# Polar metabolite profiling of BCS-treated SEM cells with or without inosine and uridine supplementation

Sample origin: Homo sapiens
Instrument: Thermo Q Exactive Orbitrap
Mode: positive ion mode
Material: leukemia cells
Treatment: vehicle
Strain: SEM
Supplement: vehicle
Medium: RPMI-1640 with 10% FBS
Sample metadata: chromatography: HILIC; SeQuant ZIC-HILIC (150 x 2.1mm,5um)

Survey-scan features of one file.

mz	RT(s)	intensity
401.032	826	4.9e4
277.179	826	4.2e4
577.413	826	4.1e4
119.085	827	2.0e5
120.102	827	4.5e4
715.059	827	4.2e4
70.065	828	2.7e5
659.824	828	5.9e4
396.076	830	4.4e4
621.817	831	6.3e4
197.017	831	4.3e4
560.108	832	7.1e4
100.039	832	4.4e4
119.085	833	2.0e5
428.036	833	8.3e4
828.756	833	6.9e4
828.422	834	1.7e5
712.220	834	9.8e4
75.075	834	9.0e4
368.315	834	5.2e4
227.175	834	4.8e4
711.935	834	4.5e4
74.096	836	5.4e5
709.933	836	3.7e5
175.180	836	3.0e5
175.055	836	2.2e5
185.118	836	1.3e5
185.193	836	7.5e4
993.305	836	7.1e4
177.126	836	7.0e4
73.063	836	6.9e4
295.068	836	6.4e4
779.426	836	4.9e4
156.029	836	4.2e4
175.129	837	2.0e5
993.706	837	1.1e5
187.131	837	9.1e4
712.076	837	6.8e4
118.090	837	4.4e4
70.065	838	4.1e5
827.921	838	1.5e5
621.066	838	1.1e5
238.115	838	6.4e4
213.075	838	5.3e4
131.101	838	4.6e4
118.082	838	4.3e4
175.111	839	6.6e5
175.125	839	4.4e5
175.057	839	3.7e5
710.363	839	1.7e5
185.119	839	1.7e5
167.104	839	1.6e5
185.134	839	1.1e5
185.060	839	9.2e4
993.505	839	8.5e4
317.049	839	6.5e4
131.129	839	4.5e4
227.128	839	4.3e4
184.124	840	8.3e5
197.101	840	5.5e5
710.076	840	3.7e5
184.130	840	3.2e5
710.220	840	2.6e5
621.317	840	2.4e5
219.083	840	2.1e5
138.105	840	2.0e5
157.170	840	1.0e5
386.206	840	9.7e4
229.091	840	6.3e4
766.698	840	6.1e4
124.039	840	4.4e4
158.092	842	7.8e5
122.096	842	4.4e5
157.108	842	1.3e5
75.075	842	1.0e5
828.589	842	8.1e4
130.097	843	5.9e5
253.096	843	1.1e5
706.081	843	1.0e5
219.109	843	8.4e4
179.090	843	6.7e4
87.079	843	6.2e4
272.185	843	4.9e4
235.056	843	4.3e4
274.274	843	4.1e4
170.081	843	4.1e4
207.109	844	1.6e5
175.131	844	1.4e5
621.693	844	1.0e5
367.093	844	6.3e4
175.134	845	8.9e4
827.753	845	6.3e4
122.084	845	5.5e4
237.080	845	4.6e4
251.046	845	4.2e4
119.085	846	2.3e5
621.568	846	1.9e5
175.059	846	1.8e5
270.148	846	1.8e5
175.103	846	1.3e5
185.196	846	8.2e4
175.183	848	1.5e5
75.075	848	1.1e5
74.023	848	7.8e4
760.582	848	5.2e4
130.159	850	8.4e5
617.696	850	7.8e4
706.366	850	7.1e4
766.774	850	5.7e4
186.134	850	4.6e4
213.123	850	4.4e4
75.075	851	1.0e5
828.255	852	1.8e5
705.937	852	6.0e4
722.506	854	4.8e4
712.219	854	4.6e4
225.196	854	4.3e4
175.113	855	3.7e5
202.997	855	4.6e4
404.308	855	4.1e4
294.115	857	4.1e4
710.506	858	1.4e5
570.457	858	5.3e4
621.192	860	1.6e5
712.077	860	8.1e4
621.818	860	7.4e4
712.361	860	6.2e4
175.059	861	1.2e5
712.150	861	6.8e4
391.960	861	5.2e4
328.109	861	4.6e4
706.081	863	7.3e4
993.303	863	6.0e4
189.135	864	2.2e5
706.367	866	5.0e4
191.164	866	4.1e4
621.442	867	2.1e5
993.906	867	7.1e4
526.104	867	6.3e4
322.910	867	5.3e4
712.006	868	6.5e4
712.362	872	5.5e4
714.558	875	6.3e4
118.090	879	5.7e4
119.085	880	1.7e5
711.934	881	6.1e4
175.113	883	7.2e4
119.085	885	1.7e5
712.006	887	5.0e4
710.650	889	8.4e4
160.076	892	1.1e5
621.818	892	6.1e4
710.792	902	4.5e4
714.726	903	4.1e4
434.956	904	1.4e5
450.930	904	1.0e5
456.937	904	8.4e4
712.362	904	5.4e4
430.000	907	2.1e5
711.863	911	4.9e4
711.934	915	6.6e4
712.150	918	5.0e4
617.697	919	4.6e4
712.219	920	6.5e4
706.367	925	4.3e4
152.057	925	4.2e4
706.510	926	4.3e4
709.790	928	3.4e5
714.809	929	4.3e4
712.362	931	5.6e4
134.056	931	5.1e4
709.647	932	1.4e5
119.085	934	2.1e5
714.642	934	4.3e4
621.192	935	1.4e5
116.045	935	5.5e4
396.915	936	5.7e4
705.938	936	5.5e4
712.076	941	9.9e4
798.997	942	7.2e4
828.757	943	5.1e4
230.027	945	4.7e4
712.006	946	5.1e4
706.368	951	6.3e4
827.754	951	5.5e4
712.362	953	5.8e4
224.979	963	7.7e4
828.089	964	1.6e5
993.706	967	4.6e4
244.023	969	4.5e4
176.103	970	1.8e5
993.305	970	4.8e4
104.071	971	4.4e5
828.756	971	4.5e4
621.818	975	6.4e4
830.756	976	5.4e4
706.368	980	6.4e4
711.934	980	5.1e4
710.649	984	5.2e4
712.077	987	6.6e4
